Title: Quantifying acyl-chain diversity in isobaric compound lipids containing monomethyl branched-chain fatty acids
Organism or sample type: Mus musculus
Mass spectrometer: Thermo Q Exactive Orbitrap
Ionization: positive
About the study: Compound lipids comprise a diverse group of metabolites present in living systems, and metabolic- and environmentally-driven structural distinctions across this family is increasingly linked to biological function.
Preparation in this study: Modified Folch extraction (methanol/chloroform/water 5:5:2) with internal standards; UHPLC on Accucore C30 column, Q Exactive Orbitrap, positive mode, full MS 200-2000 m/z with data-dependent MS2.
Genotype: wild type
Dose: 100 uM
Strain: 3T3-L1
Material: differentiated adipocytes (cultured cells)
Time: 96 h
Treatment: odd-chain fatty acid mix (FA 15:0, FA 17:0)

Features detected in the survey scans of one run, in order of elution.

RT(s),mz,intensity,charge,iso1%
1873,878.8157,4.6e5,1,54
1873,818.7232,4.4e5,1,57
1873,796.7376,4.1e5,1,42
1873,806.7236,4.1e5,1,63
1873,792.7071,4.0e5,1,48
1873,810.7534,3.9e5,1,49
1873,874.7861,3.5e5,1,49
1873,890.8170,3.0e5,1,58
1873,892.8326,2.9e5,1,48
1883,822.7543,9.7e5,-,-
1883,850.7850,6.9e5,1,53
1883,848.7699,6.8e5,1,61
1883,820.7390,6.8e5,1,57
1883,836.7698,5.8e5,-,-
1883,824.7684,4.2e5,1,48
1883,808.7385,3.7e5,1,51
1883,862.7855,3.5e5,1,54
1883,794.7228,2.8e5,-,-
1883,846.7545,2.8e5,1,49
1893,822.7541,1.3e6,1,50
1893,850.7850,1.1e6,1,60
1893,848.7698,1.0e6,1,64
1893,820.7387,9.7e5,1,61
1893,836.7694,8.9e5,1,58
1893,824.7683,6.8e5,1,43
1893,834.7542,6.4e5,1,51
1893,876.8008,5.4e5,1,53
1893,808.7385,5.2e5,1,62
1893,862.7857,5.0e5,1,53
1893,864.8000,4.8e5,1,59
1893,794.7226,4.0e5,1,63
1893,878.8162,3.9e5,1,56
1893,846.7546,3.3e5,1,62
1893,806.7232,2.9e5,1,46
1893,874.7851,2.8e5,1,68
1895,822.7544,1.6e6,1,56
1895,850.7854,1.3e6,1,53
1895,848.7701,1.3e6,1,54
1895,820.7389,1.2e6,1,50
1895,836.7700,9.3e5,1,61
1895,834.7546,7.0e5,1,63
1895,808.7386,6.7e5,1,48
1895,864.8012,5.6e5,1,52
1895,876.8012,5.6e5,1,70
1895,862.7857,5.5e5,1,52
1895,846.7543,4.6e5,1,64
1895,794.7229,4.4e5,1,50
1895,878.8164,3.9e5,1,61
1895,796.7374,3.6e5,1,46
1895,810.7539,3.5e5,1,43
1895,818.7236,3.3e5,1,59
1895,890.8162,3.0e5,1,56
1895,806.7231,2.9e5,1,67
1895,874.7852,2.8e5,1,74
1896,391.3054,2.9e5,1,20
